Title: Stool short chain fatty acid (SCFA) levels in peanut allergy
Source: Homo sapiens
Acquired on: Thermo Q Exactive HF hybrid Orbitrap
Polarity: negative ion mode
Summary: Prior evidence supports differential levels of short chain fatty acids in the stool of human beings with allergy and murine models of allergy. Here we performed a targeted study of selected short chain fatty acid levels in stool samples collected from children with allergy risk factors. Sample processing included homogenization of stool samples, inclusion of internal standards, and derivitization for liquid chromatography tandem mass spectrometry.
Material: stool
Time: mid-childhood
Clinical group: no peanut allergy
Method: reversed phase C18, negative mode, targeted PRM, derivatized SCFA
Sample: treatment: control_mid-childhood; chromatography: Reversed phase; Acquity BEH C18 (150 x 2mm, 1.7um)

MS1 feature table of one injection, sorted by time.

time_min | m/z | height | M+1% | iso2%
4.02 | 165.019 | 3.3e4 | - | -
4.02 | 188.949 | 3.0e4 | - | -
4.02 | 244.155 | 2.9e4 | - | -
4.02 | 163.039 | 2.1e4 | - | -
4.02 | 194.989 | 1.7e4 | - | -
4.02 | 209.066 | 2.3e4 | - | -
4.02 | 255.233 | 7.7e3 | - | -
4.04 | 193.926 | 1.7e4 | - | -
4.04 | 159.886 | 1.4e4 | - | -
4.05 | 160.892 | 2.1e4 | - | -
4.05 | 385.834 | 1.8e4 | - | -
4.05 | 248.922 | 1.7e4 | - | -
4.05 | 382.862 | 1.7e4 | - | -
4.06 | 193.926 | 3.2e4 | - | -
4.06 | 357.858 | 3.2e4 | - | -
4.06 | 325.845 | 3.1e4 | - | -
4.06 | 474.835 | 3.1e4 | - | -
4.06 | 220.849 | 3.0e4 | - | -
4.06 | 259.856 | 2.9e4 | - | -
4.06 | 294.831 | 2.9e4 | - | -
4.06 | 201.906 | 2.8e4 | - | -
4.06 | 233.856 | 2.6e4 | - | -
4.06 | 455.788 | 2.6e4 | - | -
4.06 | 171.931 | 2.6e4 | - | -
4.06 | 237.888 | 2.4e4 | - | -
4.06 | 268.869 | 2.4e4 | - | -
4.06 | 217.854 | 2.4e4 | - | -
4.06 | 397.827 | 2.3e4 | - | -
4.06 | 258.857 | 2.3e4 | - | -
4.06 | 195.924 | 2.2e4 | - | -
4.06 | 194.905 | 2.2e4 | - | -
4.06 | 263.890 | 2.2e4 | - | -
4.06 | 426.829 | 2.2e4 | - | -
4.06 | 354.829 | 2.0e4 | - | -
4.06 | 306.860 | 2.0e4 | - | -
4.06 | 388.801 | 1.9e4 | - | -
4.06 | 236.878 | 1.9e4 | - | -
4.06 | 190.947 | 1.8e4 | - | -
4.06 | 357.839 | 1.8e4 | - | -
4.06 | 288.859 | 1.8e4 | - | -
4.06 | 446.767 | 1.8e4 | - | -
4.06 | 410.843 | 1.8e4 | - | -
4.06 | 334.843 | 1.8e4 | - | -
4.06 | 161.913 | 1.7e4 | - | -
4.06 | 266.855 | 1.6e4 | - | -
4.06 | 408.842 | 1.5e4 | - | -
4.06 | 455.822 | 1.4e4 | - | -
4.06 | 247.887 | 1.4e4 | - | -
4.06 | 251.822 | 1.4e4 | - | -
4.06 | 161.893 | 1.3e4 | - | -
4.06 | 175.924 | 1.2e4 | - | -
4.06 | 348.813 | 1.2e4 | - | -
4.06 | 391.861 | 1.1e4 | - | -
4.07 | 219.950 | 3.4e4 | - | -
4.07 | 379.821 | 3.1e4 | - | -
4.07 | 271.925 | 3.1e4 | - | -
4.07 | 264.910 | 3.1e4 | - | -
4.07 | 320.891 | 3.1e4 | - | -
4.07 | 198.885 | 2.9e4 | - | -
4.07 | 186.934 | 2.9e4 | - | -
4.07 | 378.779 | 2.5e4 | - | -
4.07 | 373.849 | 2.4e4 | - | -
4.07 | 325.868 | 2.3e4 | - | -
4.07 | 150.934 | 2.2e4 | - | -
4.07 | 287.906 | 2.1e4 | - | -
4.07 | 453.822 | 2.0e4 | - | -
4.07 | 249.942 | 1.9e4 | - | -
4.07 | 199.921 | 1.8e4 | - | -
4.07 | 211.914 | 1.8e4 | - | -
4.07 | 419.856 | 1.7e4 | - | -
4.07 | 247.963 | 1.7e4 | - | -
4.07 | 381.788 | 1.6e4 | - | -
4.07 | 200.881 | 1.5e4 | - | -
4.07 | 364.875 | 1.4e4 | - | -
4.07 | 344.852 | 1.3e4 | - | -
4.07 | 255.862 | 1.3e4 | - | -
4.07 | 187.888 | 1.3e4 | - | -
4.07 | 447.808 | 1.2e4 | - | -
4.07 | 332.897 | 1.2e4 | - | -
4.07 | 319.810 | 1.2e4 | - | -
4.07 | 274.886 | 1.1e4 | - | -
4.07 | 242.875 | 9.9e3 | - | -
4.07 | 312.865 | 9.8e3 | - | -
4.08 | 152.925 | 2.4e4 | - | -
4.08 | 198.921 | 1.8e4 | - | -
4.08 | 171.946 | 1.6e4 | - | -
4.08 | 252.884 | 1.6e4 | - | -
4.08 | 172.929 | 1.6e4 | - | -
4.08 | 286.842 | 1.5e4 | - | -
4.08 | 297.925 | 1.5e4 | - | -
4.08 | 176.884 | 1.4e4 | - | -
4.08 | 316.870 | 1.3e4 | - | -
4.08 | 195.907 | 1.2e4 | - | -
4.08 | 389.830 | 1.1e4 | - | -
4.08 | 425.846 | 1.1e4 | - | -
4.08 | 153.933 | 1.0e4 | - | -
4.08 | 305.900 | 1.0e4 | - | -
4.08 | 161.925 | 9.7e3 | - | -
4.08 | 163.941 | 2.5e4 | - | -
4.08 | 430.863 | 2.5e4 | - | -
4.08 | 423.851 | 1.9e4 | - | -
4.08 | 267.953 | 1.9e4 | - | -
4.08 | 156.894 | 1.9e4 | - | -
4.08 | 266.873 | 1.7e4 | - | -
4.08 | 201.942 | 1.5e4 | - | -
4.08 | 326.855 | 1.4e4 | - | -
4.08 | 211.908 | 1.2e4 | - | -
4.08 | 301.824 | 1.1e4 | - | -
4.08 | 177.940 | 1.1e4 | - | -
4.08 | 326.880 | 9.7e3 | - | -
4.08 | 204.940 | 9.5e3 | - | -
4.08 | 188.942 | 9.3e3 | - | -
4.09 | 219.863 | 2.9e4 | - | -
4.09 | 204.937 | 2.8e4 | - | -
4.09 | 259.910 | 2.8e4 | - | -
4.09 | 273.919 | 2.5e4 | - | -
4.09 | 277.907 | 1.9e4 | - | -
4.09 | 184.897 | 1.6e4 | - | -
4.09 | 349.902 | 1.5e4 | - | -
4.09 | 420.825 | 1.4e4 | - | -
4.09 | 441.810 | 1.1e4 | - | -
4.09 | 229.953 | 1.1e4 | - | -
4.09 | 288.915 | 9.7e3 | - | -
4.09 | 279.902 | 9.6e3 | - | -
4.09 | 420.860 | 2.7e4 | - | -
4.09 | 240.063 | 2.3e4 | - | -
4.09 | 401.883 | 2.0e4 | - | -
4.09 | 484.835 | 2.0e4 | - | -
4.09 | 439.815 | 1.9e4 | - | -
4.09 | 447.828 | 1.9e4 | - | -
4.09 | 408.848 | 1.8e4 | - | -
4.09 | 418.847 | 1.7e4 | - | -
4.09 | 286.913 | 1.5e4 | - | -
4.09 | 465.825 | 1.5e4 | - | -
4.09 | 213.887 | 1.4e4 | - | -
4.09 | 353.857 | 1.4e4 | - | -
4.09 | 175.941 | 1.3e4 | - | -
4.09 | 469.871 | 1.0e4 | - | -
4.10 | 261.920 | 2.3e4 | - | -
4.10 | 387.835 | 2.3e4 | - | -
4.10 | 207.877 | 1.8e4 | - | -
4.10 | 257.820 | 1.7e4 | - | -
4.10 | 291.866 | 1.6e4 | - | -
4.10 | 158.892 | 1.6e4 | - | -
4.10 | 303.897 | 1.5e4 | - | -
4.10 | 325.863 | 1.5e4 | - | -
4.10 | 410.813 | 1.4e4 | - | -
4.10 | 263.916 | 1.1e4 | - | -
4.10 | 236.912 | 8.5e3 | - | -
4.10 | 478.818 | 7.9e3 | - | -
4.10 | 458.863 | 2.9e4 | - | -
4.10 | 327.974 | 2.7e4 | - | -
4.10 | 265.911 | 2.6e4 | - | -
4.10 | 392.870 | 2.6e4 | - | -
4.10 | 405.877 | 2.5e4 | - | -
4.10 | 289.891 | 2.4e4 | - | -
4.10 | 279.955 | 2.4e4 | - | -
4.10 | 482.812 | 1.7e4 | - | -
4.10 | 398.842 | 1.7e4 | - | -
4.10 | 223.902 | 1.6e4 | - | -
4.10 | 305.876 | 1.4e4 | - | -
4.10 | 384.858 | 1.4e4 | - | -
4.10 | 451.809 | 1.3e4 | - | -
4.10 | 309.880 | 1.3e4 | - | -
4.10 | 319.890 | 1.2e4 | - | -
4.10 | 174.933 | 8.2e3 | - | -
4.10 | 274.859 | 2.5e4 | - | -
4.10 | 273.924 | 2.1e4 | - | -
4.10 | 255.822 | 1.7e4 | - | -
4.10 | 183.913 | 1.4e4 | - | -
4.10 | 373.888 | 1.1e4 | - | -
4.10 | 394.843 | 1.0e4 | - | -
4.10 | 327.898 | 9.3e3 | - | -
4.11 | 398.887 | 3.1e4 | - | -
4.11 | 240.903 | 9.2e3 | - | -
4.11 | 255.951 | 2.2e4 | - | -
4.11 | 365.890 | 2.1e4 | - | -
4.11 | 464.879 | 2.1e4 | - | -
4.11 | 233.007 | 1.6e4 | - | -
4.11 | 159.859 | 1.5e4 | - | -
4.11 | 417.848 | 9.2e3 | - | -
4.11 | 332.933 | 8.3e3 | - | -
4.12 | 229.874 | 2.0e4 | - | -
4.12 | 492.807 | 1.6e4 | - | -
4.12 | 329.908 | 1.5e4 | - | -
4.12 | 345.895 | 1.4e4 | - | -
4.12 | 267.887 | 1.2e4 | - | -
4.12 | 386.863 | 1.2e4 | - | -
4.12 | 281.090 | 1.1e4 | - | -
4.12 | 358.811 | 9.0e3 | - | -
4.12 | 265.851 | 3.3e4 | - | -
4.12 | 318.876 | 2.3e4 | - | -
4.12 | 321.943 | 2.3e4 | - | -
4.12 | 277.877 | 2.3e4 | - | -
4.12 | 369.861 | 2.1e4 | - | -
4.12 | 213.873 | 1.9e4 | - | -
4.12 | 407.900 | 1.2e4 | - | -
4.12 | 250.965 | 1.0e4 | - | -
4.12 | 334.861 | 9.4e3 | - | -
4.12 | 222.906 | 9.1e3 | - | -
